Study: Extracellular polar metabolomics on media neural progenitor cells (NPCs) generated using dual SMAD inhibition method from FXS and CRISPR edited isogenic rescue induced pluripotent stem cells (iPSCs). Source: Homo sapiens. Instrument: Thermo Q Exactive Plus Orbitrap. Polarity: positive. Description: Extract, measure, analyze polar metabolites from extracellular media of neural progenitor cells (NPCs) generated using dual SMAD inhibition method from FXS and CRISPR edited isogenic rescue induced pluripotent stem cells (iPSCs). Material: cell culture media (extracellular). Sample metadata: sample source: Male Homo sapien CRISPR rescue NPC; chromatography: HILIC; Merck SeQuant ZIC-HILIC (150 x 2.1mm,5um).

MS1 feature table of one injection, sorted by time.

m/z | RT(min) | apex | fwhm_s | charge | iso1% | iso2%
248.196 | 13.16 | 7.7e4 | 139 | - | - | -
119.086 | 13.18 | 1.3e5 | 193 | - | - | -
415.175 | 13.18 | 4.2e4 | 12 | - | - | -
167.092 | 13.18 | 3.6e4 | 10 | - | - | -
173.201 | 13.18 | 3.4e4 | 16 | - | - | -
239.149 | 13.20 | 1.4e5 | 27 | - | - | -
175.091 | 13.20 | 1.0e5 | 22 | - | - | -
148.060 | 13.20 | 5.7e4 | 10 | - | - | -
167.129 | 13.20 | 4.8e4 | 17 | - | - | -
150.112 | 13.20 | 4.5e4 | 17 | - | - | -
131.129 | 13.25 | 3.3e5 | 33 | - | - | -
91.054 | 13.25 | 1.0e5 | 16 | - | - | -
237.080 | 13.25 | 6.9e4 | 36 | - | - | -
180.044 | 13.25 | 5.8e4 | 184 | - | - | -
117.066 | 13.25 | 4.3e4 | 25 | - | - | -
276.074 | 13.25 | 4.0e4 | 10 | - | - | -
147.084 | 13.25 | 3.9e4 | 14 | - | - | -
126.102 | 13.30 | 2.5e5 | 9 | - | - | -
113.084 | 13.30 | 5.3e4 | 27 | - | - | -
171.138 | 13.30 | 4.1e4 | 9 | - | - | -
106.109 | 13.30 | 3.4e4 | 20 | - | - | -
100.112 | 13.32 | 4.4e5 | 9 | - | - | -
142.134 | 13.32 | 5.1e4 | 129 | - | - | -
249.101 | 13.32 | 3.6e4 | 13 | - | - | -
136.097 | 13.32 | 3.6e4 | 6 | - | - | -
279.101 | 13.35 | 4.7e4 | 75 | - | - | -
191.081 | 13.35 | 3.7e4 | 14 | - | - | -
95.086 | 13.37 | 5.1e4 | 33 | - | - | -
326.228 | 13.37 | 3.7e4 | 23 | - | - | -
150.026 | 13.37 | 3.4e4 | 17 | - | - | -
118.082 | 13.40 | 7.8e4 | 39 | - | - | -
203.006 | 13.40 | 7.5e4 | 119 | - | - | -
257.005 | 13.40 | 6.0e4 | 101 | - | - | -
221.139 | 13.40 | 5.5e4 | 32 | - | - | -
178.072 | 13.40 | 4.9e4 | 12 | - | - | -
179.081 | 13.40 | 4.6e4 | 19 | - | - | -
162.102 | 13.40 | 3.5e4 | 14 | - | - | -
154.108 | 13.42 | 1.4e5 | 26 | - | - | -
171.076 | 13.44 | 5.4e4 | 64 | - | - | -
178.035 | 13.44 | 4.1e4 | 22 | - | - | -
365.206 | 13.44 | 3.9e4 | 17 | - | - | -
278.247 | 13.44 | 3.5e4 | 22 | - | - | -
167.118 | 13.47 | 5.7e4 | 156 | - | - | -
105.115 | 13.47 | 3.5e4 | 13 | - | - | -
229.166 | 13.49 | 2.7e5 | 19 | - | - | -
248.196 | 13.49 | 5.2e4 | 95 | - | - | -
197.092 | 13.52 | 5.0e4 | 53 | - | - | -
122.086 | 13.52 | 3.8e4 | 14 | - | - | -
198.112 | 13.52 | 3.2e4 | 19 | - | - | -
113.090 | 13.54 | 2.3e5 | 39 | - | - | -
240.142 | 13.54 | 4.3e4 | 38 | - | - | -
208.133 | 13.54 | 4.0e4 | 12 | - | - | -
170.117 | 13.54 | 3.8e4 | 16 | - | - | -
126.102 | 13.56 | 2.9e5 | 17 | - | - | -
91.055 | 13.56 | 9.9e4 | 35 | - | - | -
206.140 | 13.56 | 9.7e4 | 38 | - | - | -
178.134 | 13.56 | 5.3e4 | 79 | - | - | -
103.087 | 13.56 | 4.8e4 | 12 | - | - | -
113.060 | 13.56 | 3.7e4 | 12 | - | - | -
192.138 | 13.59 | 5.6e4 | 20 | - | - | -
168.113 | 13.61 | 5.3e4 | 32 | - | - | -
203.223 | 13.61 | 4.7e4 | 51 | - | - | -
128.082 | 13.64 | 7.9e4 | 56 | - | - | -
118.083 | 13.64 | 7.0e4 | 19 | - | - | -
100.040 | 13.64 | 4.7e4 | 27 | - | - | -
210.133 | 13.64 | 3.9e4 | 10 | - | - | -
122.077 | 13.64 | 3.8e4 | 6 | - | - | -
148.087 | 13.64 | 3.7e4 | 64 | - | - | -
193.122 | 13.64 | 3.7e4 | 19 | - | - | -
149.096 | 13.64 | 3.1e4 | 14 | - | - | -
360.149 | 13.66 | 1.4e5 | 12 | - | - | -
145.049 | 13.66 | 5.7e4 | 32 | - | - | -
118.092 | 13.66 | 5.2e4 | 20 | - | - | -
278.903 | 13.66 | 5.2e4 | 101 | - | - | -
97.029 | 13.66 | 4.9e4 | 26 | - | - | -
103.123 | 13.66 | 4.6e4 | 48 | - | - | -
268.089 | 13.66 | 4.5e4 | 9 | - | - | -
73.077 | 13.66 | 3.9e4 | 39 | - | - | -
213.094 | 13.66 | 3.8e4 | 12 | - | - | -
198.079 | 13.69 | 5.1e4 | 12 | - | - | -
272.185 | 13.69 | 5.1e4 | 30 | - | - | -
215.102 | 13.69 | 3.9e4 | 16 | - | - | -
278.995 | 13.69 | 3.8e4 | 22 | - | - | -
105.115 | 13.71 | 3.6e4 | 12 | - | - | -
123.060 | 13.73 | 4.7e4 | 38 | - | - | -
174.112 | 13.73 | 3.4e4 | 17 | - | - | -
130.123 | 13.73 | 3.2e4 | 26 | - | - | -
105.108 | 13.73 | 3.2e4 | 14 | - | - | -
277.061 | 13.76 | 6.7e4 | 114 | - | - | -
192.170 | 13.76 | 3.9e4 | 12 | - | - | -
208.133 | 13.76 | 3.6e4 | 13 | - | - | -
150.055 | 13.76 | 3.4e4 | 7 | - | - | -
155.982 | 13.76 | 3.3e4 | 14 | - | - | -
105.099 | 13.78 | 8.8e4 | 27 | - | - | -
137.107 | 13.78 | 4.4e4 | 91 | - | - | -
150.091 | 13.78 | 4.3e4 | 17 | - | - | -
162.102 | 13.78 | 3.8e4 | 10 | - | - | -
313.175 | 13.78 | 3.8e4 | 6 | - | - | -
207.017 | 13.78 | 3.7e4 | 35 | - | - | -
88.073 | 13.81 | 1.0e5 | 30 | - | - | -
